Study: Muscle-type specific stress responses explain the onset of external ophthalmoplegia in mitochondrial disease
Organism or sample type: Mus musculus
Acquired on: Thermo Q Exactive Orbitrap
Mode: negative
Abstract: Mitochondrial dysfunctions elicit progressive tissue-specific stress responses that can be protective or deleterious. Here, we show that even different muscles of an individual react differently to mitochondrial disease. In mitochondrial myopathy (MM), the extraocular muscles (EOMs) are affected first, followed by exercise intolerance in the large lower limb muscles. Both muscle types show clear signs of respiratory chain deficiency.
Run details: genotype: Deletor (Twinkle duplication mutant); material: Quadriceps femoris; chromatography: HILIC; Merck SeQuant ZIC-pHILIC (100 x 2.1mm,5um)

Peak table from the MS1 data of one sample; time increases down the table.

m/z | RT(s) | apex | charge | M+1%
173.009 | 615 | 3.2e5 | - | -
344.033 | 616 | 3.9e6 | - | -
183.018 | 616 | 3.5e6 | - | -
128.035 | 616 | 1.5e6 | - | -
613.163 | 616 | 8.1e5 | - | -
651.117 | 616 | 3.1e5 | - | -
165.041 | 616 | 2.6e5 | - | -
245.018 | 617 | 9.9e5 | - | -
239.115 | 617 | 7.0e5 | - | -
118.051 | 617 | 4.1e5 | - | -
114.020 | 617 | 3.1e5 | - | -
131.046 | 618 | 6.9e6 | 1 | 6
131.001 | 618 | 2.6e6 | - | -
263.009 | 618 | 2.3e6 | - | -
145.051 | 618 | 7.6e5 | - | -
346.030 | 618 | 4.9e5 | - | -
113.036 | 618 | 4.3e5 | - | -
59.985 | 618 | 4.0e5 | - | -
141.974 | 618 | 2.2e5 | - | -
160.950 | 619 | 2.1e6 | - | -
195.051 | 619 | 1.4e6 | - | -
188.057 | 619 | 7.2e5 | - | -
75.009 | 619 | 4.3e5 | - | -
118.958 | 619 | 3.5e5 | - | -
103.041 | 619 | 3.4e5 | - | -
116.960 | 620 | 3.6e6 | - | -
139.976 | 620 | 3.1e6 | - | -
95.986 | 620 | 2.2e6 | - | -
324.094 | 620 | 7.7e5 | - | -
72.970 | 620 | 5.9e5 | - | -
154.916 | 620 | 2.9e5 | - | -
161.046 | 622 | 1.3e6 | - | -
255.110 | 622 | 1.3e6 | - | -
198.906 | 622 | 7.9e5 | - | -
166.054 | 622 | 4.9e5 | - | -
231.062 | 622 | 3.8e5 | - | -
162.948 | 622 | 2.3e5 | - | -
286.060 | 623 | 4.2e5 | - | -
89.047 | 623 | 3.7e5 | - | -
263.055 | 625 | 3.8e6 | 1 | 10
